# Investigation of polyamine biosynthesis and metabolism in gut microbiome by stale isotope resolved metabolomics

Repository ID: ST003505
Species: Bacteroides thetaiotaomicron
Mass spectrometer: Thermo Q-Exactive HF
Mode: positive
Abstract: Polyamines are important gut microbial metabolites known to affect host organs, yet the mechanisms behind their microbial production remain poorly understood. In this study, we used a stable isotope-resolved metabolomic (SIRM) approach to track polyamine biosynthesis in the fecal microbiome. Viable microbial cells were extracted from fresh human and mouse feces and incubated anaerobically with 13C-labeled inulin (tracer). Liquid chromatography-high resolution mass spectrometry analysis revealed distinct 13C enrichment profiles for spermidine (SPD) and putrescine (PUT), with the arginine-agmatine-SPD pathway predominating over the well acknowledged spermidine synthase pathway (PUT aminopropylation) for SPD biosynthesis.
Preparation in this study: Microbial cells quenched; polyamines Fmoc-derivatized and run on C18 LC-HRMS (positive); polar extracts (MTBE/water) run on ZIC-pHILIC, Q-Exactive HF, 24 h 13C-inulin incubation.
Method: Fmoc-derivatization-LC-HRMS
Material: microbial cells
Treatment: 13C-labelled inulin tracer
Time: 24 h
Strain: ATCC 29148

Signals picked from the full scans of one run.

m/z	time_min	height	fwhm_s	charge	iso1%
190.1075	10.38	1.2e6	7	1	22
255.2319	10.38	1.1e6	34	1	22
566.4417	10.38	1.1e6	8	1	30
459.3558	10.38	1.0e6	8	1	28
456.4413	10.38	9.0e5	8	1	28
237.2214	10.38	7.6e5	23	-	-
233.0886	10.39	2.2e6	8	2	35
234.0920	10.39	8.6e5	9	2	34
370.1926	10.39	7.6e5	7	1	36
148.1244	10.40	1.6e6	8	1	17
110.0204	10.41	4.6e6	9	-	-
224.0833	10.41	2.6e6	7	2	34
82.5377	10.41	2.5e6	17	-	-
225.0866	10.41	1.1e6	7	-	-
673.2658	10.42	1.4e6	10	1	41
110.0204	10.44	4.9e6	4	-	-
113.9640	10.48	3.9e6	6	-	-
209.0594	10.49	1.4e6	52	2	19
184.1122	10.49	8.8e5	14	-	-
125.9865	10.53	2.4e6	51	-	-
130.1592	10.53	2.2e6	11	-	-
123.0406	10.53	1.7e6	57	-	-
648.2706	10.53	1.3e6	8	1	44
327.0782	10.53	1.3e6	8	1	25
466.4621	10.53	7.4e5	8	1	33
102.0343	10.54	7.5e6	15	-	-
154.9903	10.54	4.6e6	55	-	-
94.0456	10.54	2.3e6	13	-	-
432.1897	10.54	2.1e6	8	1	25
167.0129	10.54	1.8e6	19	-	-
182.9853	10.54	1.4e6	59	-	-
83.0610	10.54	1.3e6	3	-	-
139.0180	10.54	7.7e5	7	-	-
111.0206	10.55	2.0e6	34	-	-
185.0235	10.55	8.2e5	62	-	-
89.5073	10.55	8.0e5	49	-	-
211.0650	10.56	9.2e5	10	-	-
219.5528	10.56	7.5e5	10	2	21
220.0702	10.57	7.0e6	12	2	29
405.1575	10.57	6.5e6	9	1	29
110.0204	10.57	4.9e6	2	-	-
161.1075	10.57	4.6e6	9	1	12
231.5783	10.57	4.2e6	9	2	34
422.1347	10.57	1.1e6	10	-	-
402.6507	10.57	1.0e6	6	-	-
585.2366	10.57	8.8e5	8	-	-
400.2023	10.58	1.2e6	9	1	27
339.1858	10.58	7.7e5	8	1	28
825.2987	10.59	9.1e5	9	1	47
421.1314	10.60	4.1e6	9	-	-
219.0511	10.60	2.8e6	9	1	6
402.1491	10.60	1.7e6	6	1	14
236.0708	10.60	9.2e5	11	-	-
187.0867	10.60	8.0e5	8	-	-
83.0610	10.63	1.5e6	2	-	-
110.0717	10.63	9.2e5	2	-	-
110.0204	10.65	5.0e6	6	-	-
130.1592	10.66	2.0e6	4	-	-
113.9640	10.67	4.0e6	3	1	3
390.3109	10.67	3.3e6	11	2	48
114.0917	10.67	1.9e6	12	-	-
196.0703	10.67	1.1e6	7	2	23
253.1800	10.67	9.8e5	11	1	20
121.0651	10.68	7.3e6	17	-	-
294.1490	10.68	5.6e6	8	1	20
130.1592	10.69	2.8e6	6	-	-
316.1310	10.69	1.5e6	7	1	18
195.1745	10.69	1.2e6	9	-	-
207.5782	10.69	9.8e5	9	2	24
422.3994	10.70	1.6e6	9	1	31
327.2432	10.70	1.4e6	9	1	23
102.0343	10.73	4.7e6	12	-	-
146.9804	10.73	3.7e6	135	1	5
204.1385	10.73	1.8e6	9	1	15
139.9880	10.73	1.6e6	37	-	-
271.2269	10.74	2.2e6	17	1	19
110.0204	10.76	5.2e6	6	-	-
113.9640	10.76	3.8e6	3	1	3
446.2053	10.76	2.2e6	8	1	27
662.2864	10.76	1.6e6	9	1	43
124.0872	10.76	7.4e5	3	-	-
197.0781	10.77	1.5e6	9	-	-
118.0866	10.78	7.6e6	9	1	5
208.5861	10.78	1.6e6	10	2	20
296.1647	10.78	1.3e6	9	1	19
485.3628	10.79	1.8e6	8	1	35
372.3475	10.79	1.0e6	9	1	20
684.2684	10.79	7.3e5	8	1	41
577.2336	10.80	2.5e6	10	1	38
99.5128	10.81	1.4e6	41	-	-
102.0343	10.83	4.9e6	8	-	-
235.1694	10.83	4.6e6	9	1	19
111.0206	10.83	2.3e6	25	-	-
82.5377	10.83	2.0e6	11	-	-
249.1850	10.83	1.0e6	9	-	-
301.1042	10.88	5.4e6	7	2	38
395.1054	10.89	7.3e5	6	1	19
358.3680	10.90	2.8e6	2	1	24
654.2938	10.90	2.6e6	10	1	42
540.4261	10.90	2.0e6	2	1	32
